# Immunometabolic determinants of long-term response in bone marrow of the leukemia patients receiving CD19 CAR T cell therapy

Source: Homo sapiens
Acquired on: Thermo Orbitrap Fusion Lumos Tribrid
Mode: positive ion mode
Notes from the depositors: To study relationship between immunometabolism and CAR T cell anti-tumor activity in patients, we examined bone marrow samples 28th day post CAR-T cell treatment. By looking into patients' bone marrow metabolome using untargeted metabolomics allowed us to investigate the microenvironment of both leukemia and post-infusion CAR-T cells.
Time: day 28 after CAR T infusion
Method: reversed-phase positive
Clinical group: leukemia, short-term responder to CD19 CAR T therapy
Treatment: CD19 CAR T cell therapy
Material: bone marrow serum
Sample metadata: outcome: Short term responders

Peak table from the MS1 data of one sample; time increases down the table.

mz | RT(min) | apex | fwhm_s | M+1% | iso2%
800.344 | 11.96 | 7.3e5 | 11 | - | -
536.165 | 11.97 | 1.1e6 | 6 | 48 | -
128.107 | 11.97 | 7.9e5 | 61 | - | -
460.254 | 11.99 | 7.0e5 | 30 | - | -
476.326 | 12.00 | 1.2e6 | 4 | - | -
832.848 | 12.00 | 7.6e5 | 13 | - | -
502.338 | 12.00 | 7.0e5 | 35 | - | -
459.302 | 12.01 | 3.3e6 | 3 | 30 | -
401.342 | 12.01 | 9.0e5 | 3 | - | -
537.192 | 12.01 | 8.4e5 | 9 | 44 | -
802.567 | 12.02 | 7.4e5 | 10 | - | -
534.370 | 12.04 | 1.9e6 | 3 | 34 | -
489.313 | 12.04 | 1.8e6 | 3 | - | -
620.494 | 12.08 | 3.7e6 | 13 | 26 | -
642.567 | 12.08 | 1.2e6 | 10 | - | -
299.258 | 12.09 | 1.5e6 | 7 | - | -
684.203 | 12.10 | 9.6e5 | 10 | - | -
141.983 | 12.11 | 2.8e6 | 7 | - | -
126.103 | 12.11 | 2.0e6 | 4 | - | -
111.092 | 12.11 | 1.7e6 | 3 | - | -
685.203 | 12.11 | 7.3e5 | 10 | - | -
614.535 | 12.12 | 1.9e6 | 9 | 48 | -
510.488 | 12.18 | 1.0e6 | 6 | 39 | -
465.430 | 12.18 | 7.8e5 | 5 | - | -
686.439 | 12.19 | 5.0e6 | 7 | 23 | -
925.270 | 12.19 | 2.2e6 | 8 | - | -
281.247 | 12.19 | 1.5e6 | 13 | 21 | -
597.449 | 12.19 | 1.4e6 | 4 | 42 | -
324.326 | 12.19 | 1.1e6 | 3 | - | -
953.301 | 12.19 | 8.0e5 | 8 | - | -
178.291 | 12.21 | 1.3e6 | 6 | - | -
721.506 | 12.21 | 8.4e5 | 8 | 70 | -
954.300 | 12.21 | 8.0e5 | 10 | - | -
592.494 | 12.21 | 7.9e5 | 3 | - | -
263.237 | 12.21 | 7.0e5 | 11 | - | -
551.328 | 12.21 | 2.2e6 | 7 | 33 | -
495.265 | 12.21 | 1.4e6 | 5 | 32 | -
736.543 | 12.22 | 3.8e6 | 9 | 55 | 18
924.269 | 12.22 | 2.2e6 | 8 | - | -
926.268 | 12.22 | 2.2e6 | 8 | 52 | -
1370.955 | 12.22 | 1.5e6 | 6 | 75 | 54
111.020 | 12.23 | 4.9e6 | 5 | - | -
850.250 | 12.23 | 4.9e6 | 6 | 77 | 67
706.496 | 12.23 | 2.7e6 | 10 | 43 | -
878.282 | 12.23 | 1.5e6 | 5 | 75 | 66
1342.924 | 12.23 | 9.7e5 | 6 | 71 | -
926.605 | 12.23 | 7.6e5 | 6 | 82 | -
371.101 | 12.24 | 8.2e5 | 5 | - | -
730.245 | 12.25 | 4.3e6 | 3 | 64 | 49
355.070 | 12.25 | 1.8e6 | 5 | 29 | -
429.089 | 12.25 | 1.2e6 | 3 | - | -
445.120 | 12.25 | 1.1e6 | 3 | - | -
707.169 | 12.25 | 7.8e5 | 3 | 148 | -
178.287 | 12.28 | 1.8e6 | 9 | - | -
429.373 | 12.28 | 1.4e6 | 7 | - | -
430.380 | 12.29 | 2.8e6 | 5 | 36 | -
579.498 | 12.30 | 9.0e5 | 9 | - | -
593.442 | 12.30 | 7.8e5 | 3 | - | -
561.487 | 12.31 | 7.2e5 | 56 | - | -
600.468 | 12.35 | 7.1e5 | 31 | - | -
910.257 | 12.35 | 7.0e5 | 16 | 54 | -
906.258 | 12.36 | 2.2e6 | 23 | 87 | 80
334.223 | 12.45 | 1.1e6 | 76 | - | -
909.257 | 12.47 | 1.1e6 | 22 | - | -
178.287 | 12.48 | 1.4e6 | 10 | - | -
559.517 | 12.55 | 1.3e6 | 10 | - | -
405.267 | 12.55 | 7.1e5 | 21 | - | -
582.593 | 12.55 | 1.0e6 | 9 | 45 | -
778.228 | 12.59 | 7.4e5 | 5 | - | -
178.289 | 12.61 | 1.9e6 | 2 | - | -
599.465 | 12.62 | 1.3e6 | 15 | - | -
1324.392 | 12.62 | 9.7e5 | 15 | - | -
495.257 | 12.62 | 7.7e5 | 28 | - | -
804.816 | 12.62 | 7.3e5 | 37 | - | -
967.597 | 12.64 | 1.0e6 | 4 | - | -
492.281 | 12.64 | 8.3e5 | 18 | - | -
423.199 | 12.64 | 8.1e5 | 33 | - | -
370.355 | 12.65 | 2.1e6 | 12 | - | -
377.167 | 12.65 | 1.3e6 | 42 | - | -
397.183 | 12.65 | 1.2e6 | 29 | - | -
133.101 | 12.65 | 7.0e5 | 34 | - | -
339.141 | 12.68 | 1.2e6 | 27 | - | -
484.255 | 12.68 | 9.0e5 | 19 | - | -
139.112 | 12.68 | 8.6e5 | 27 | - | -
579.460 | 12.68 | 7.2e5 | 4 | - | -
575.465 | 12.69 | 1.2e6 | 6 | 48 | -
434.239 | 12.69 | 7.8e5 | 30 | - | -
488.285 | 12.70 | 1.0e6 | 19 | - | -
169.086 | 12.71 | 1.7e6 | 23 | - | -
121.101 | 12.71 | 1.4e6 | 35 | - | -
445.178 | 12.71 | 9.9e5 | 22 | - | -
267.159 | 12.71 | 8.2e5 | 27 | - | -
511.251 | 12.71 | 7.8e5 | 23 | - | -
369.152 | 12.71 | 7.0e5 | 17 | - | -
397.220 | 12.71 | 7.0e5 | 27 | - | -
530.296 | 12.71 | 6.9e5 | 8 | - | -
334.186 | 12.71 | 1.5e6 | 23 | - | -
178.287 | 12.71 | 1.3e6 | 4 | - | -
647.459 | 12.71 | 7.5e5 | 16 | - | -
601.480 | 12.72 | 1.7e6 | 9 | 41 | -
